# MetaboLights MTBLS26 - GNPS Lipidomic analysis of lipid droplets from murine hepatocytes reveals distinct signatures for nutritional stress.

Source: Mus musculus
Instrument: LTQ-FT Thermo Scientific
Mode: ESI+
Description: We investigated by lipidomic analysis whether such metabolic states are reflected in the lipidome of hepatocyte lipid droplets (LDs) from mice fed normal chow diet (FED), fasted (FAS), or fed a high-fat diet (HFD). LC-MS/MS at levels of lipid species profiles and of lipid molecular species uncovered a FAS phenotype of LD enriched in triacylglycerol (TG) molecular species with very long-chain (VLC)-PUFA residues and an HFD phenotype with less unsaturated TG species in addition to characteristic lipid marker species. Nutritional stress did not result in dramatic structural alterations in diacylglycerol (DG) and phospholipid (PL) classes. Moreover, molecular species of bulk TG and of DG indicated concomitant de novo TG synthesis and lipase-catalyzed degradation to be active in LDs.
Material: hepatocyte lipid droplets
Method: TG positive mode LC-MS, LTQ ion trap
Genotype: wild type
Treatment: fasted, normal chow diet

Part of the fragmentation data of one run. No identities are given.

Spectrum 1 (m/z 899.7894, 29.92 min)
* picco 278.273 int. 5.7
* picco 339.273 int. 4.7
* picco 556.586 int. 14.6
* picco 599.364 int. 4.1
* picco 600.507 int. 50.3
* picco 601.557 int. 44.0
* picco 602.321 int. 41.7
* picco 726.545 int. 4.5
* picco 752.367 int. 23.2
* picco 764.625 int. 28.2
* picco 812.408 int. 12.4
* picco 840.632 int. 23.2
* picco 864.818 int. 4.4
* picco 880.859 int. 9.1
* picco 881.780 int. 11.2
* picco 882.574 int. 100.0

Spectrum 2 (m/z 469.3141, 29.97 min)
* picco 257.043 int. 3.4
* picco 311.096 int. 9.0
* picco 325.034 int. 19.9
* picco 339.126 int. 15.5
* picco 354.775 int. 3.5
* picco 364.967 int. 3.2
* picco 368.403 int. 3.3
* picco 383.920 int. 8.4
* picco 386.899 int. 5.4
* picco 400.840 int. 100.0
* picco 401.739 int. 7.6
* picco 409.008 int. 9.5
* picco 422.925 int. 12.5
* picco 426.852 int. 3.1
* picco 433.331 int. 5.3
* picco 450.789 int. 13.6
* picco 451.421 int. 22.5
* picco 452.253 int. 12.4

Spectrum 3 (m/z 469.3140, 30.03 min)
* picco 154.961 int. 2.3
* picco 159.050 int. 2.4
* picco 213.035 int. 9.1
* picco 256.993 int. 4.6
* picco 325.112 int. 18.5
* picco 328.401 int. 3.2
* picco 356.947 int. 2.9
* picco 363.084 int. 4.2
* picco 383.769 int. 12.6
* picco 386.949 int. 2.3
* picco 395.913 int. 3.9
* picco 400.922 int. 100.0
* picco 401.834 int. 15.2
* picco 409.057 int. 6.6
* picco 410.987 int. 9.9
* picco 422.980 int. 10.8
* picco 451.518 int. 23.4
* picco 452.390 int. 7.4

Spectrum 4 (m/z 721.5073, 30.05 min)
* picco 275.277 int. 24.4
* picco 284.273 int. 7.2
* picco 352.000 int. 5.2
* picco 383.131 int. 11.9
* picco 465.455 int. 6.0
* picco 652.091 int. 5.8
* picco 652.747 int. 100.0
* picco 661.226 int. 26.0
* picco 662.955 int. 24.9
* picco 674.952 int. 11.8
* picco 686.594 int. 24.6
* picco 703.677 int. 26.8

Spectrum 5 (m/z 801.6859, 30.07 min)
* picco 184.098 int. 100.0
* picco 255.182 int. 4.6
* picco 545.597 int. 16.0
* picco 625.410 int. 6.4
* picco 743.038 int. 22.4
* picco 783.484 int. 28.9

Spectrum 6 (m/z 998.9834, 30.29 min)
* picco 666.732 int. 10.4
* picco 667.601 int. 47.4
* picco 668.599 int. 95.4
* picco 669.680 int. 100.0
* picco 670.737 int. 20.5
* picco 671.649 int. 30.0
* picco 934.039 int. 2.6
* picco 952.819 int. 3.7
* picco 980.911 int. 2.7
* picco 981.781 int. 19.9

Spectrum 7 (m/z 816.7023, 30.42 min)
* picco 184.080 int. 100.0
* picco 185.226 int. 24.5
* picco 255.178 int. 17.4
* picco 293.091 int. 4.1
* picco 311.096 int. 18.2
* picco 486.124 int. 11.6
* picco 574.585 int. 9.9
* picco 627.636 int. 4.3
* picco 631.818 int. 4.2
* picco 648.403 int. 11.5
* picco 682.865 int. 9.9
* picco 685.951 int. 11.2
* picco 746.509 int. 10.3
* picco 748.969 int. 29.2
* picco 770.129 int. 11.5
* picco 794.828 int. 19.4
* picco 798.395 int. 35.8
* picco 799.585 int. 14.3

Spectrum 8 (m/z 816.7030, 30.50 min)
* picco 184.059 int. 100.0
* picco 185.060 int. 42.1
* picco 221.138 int. 18.2
* picco 504.364 int. 5.0
* picco 543.364 int. 7.2
* picco 553.233 int. 18.8
* picco 572.777 int. 15.3
* picco 575.636 int. 5.8
* picco 739.727 int. 4.8
* picco 745.909 int. 5.7
* picco 747.823 int. 21.6
* picco 748.780 int. 48.0
* picco 755.952 int. 13.2
* picco 758.364 int. 5.9
* picco 780.106 int. 36.3
* picco 782.405 int. 11.9
* picco 788.000 int. 5.2
* picco 798.182 int. 4.8

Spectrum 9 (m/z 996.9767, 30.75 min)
* picco 666.640 int. 58.3
* picco 667.574 int. 100.0
* picco 668.485 int. 8.3
* picco 669.660 int. 17.5
* picco 979.825 int. 7.9

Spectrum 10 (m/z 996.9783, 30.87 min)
* picco 666.514 int. 64.6
* picco 667.682 int. 100.0
* picco 668.688 int. 11.7
* picco 669.662 int. 22.5
* picco 860.954 int. 2.3
* picco 928.170 int. 6.2
* picco 928.778 int. 2.9
* picco 936.272 int. 5.6
* picco 950.680 int. 2.2
* picco 960.504 int. 2.3
* picco 962.768 int. 2.9
* picco 974.407 int. 3.8
* picco 978.500 int. 2.1
* picco 979.502 int. 2.2

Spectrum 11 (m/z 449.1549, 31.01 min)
* picco 236.051 int. 100.0
* picco 318.876 int. 4.0
* picco 319.925 int. 2.2
* picco 334.931 int. 4.0
* picco 380.935 int. 12.5
* picco 389.182 int. 2.0
* picco 399.445 int. 2.9
* picco 402.875 int. 11.4
* picco 430.861 int. 29.2
* picco 432.931 int. 4.3

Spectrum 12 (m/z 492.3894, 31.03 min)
* picco 170.994 int. 65.6
* picco 254.246 int. 3.3
* picco 344.933 int. 10.1
* picco 348.794 int. 6.0
* picco 361.915 int. 3.5
* picco 362.823 int. 16.7
* picco 364.922 int. 15.2
* picco 378.972 int. 13.6
* picco 404.048 int. 3.5
* picco 423.863 int. 6.9
* picco 424.901 int. 39.6
* picco 429.916 int. 3.7
* picco 432.935 int. 6.5
* picco 445.968 int. 4.5
* picco 446.886 int. 12.8
* picco 448.316 int. 3.6
* picco 473.816 int. 34.1
* picco 474.731 int. 100.0
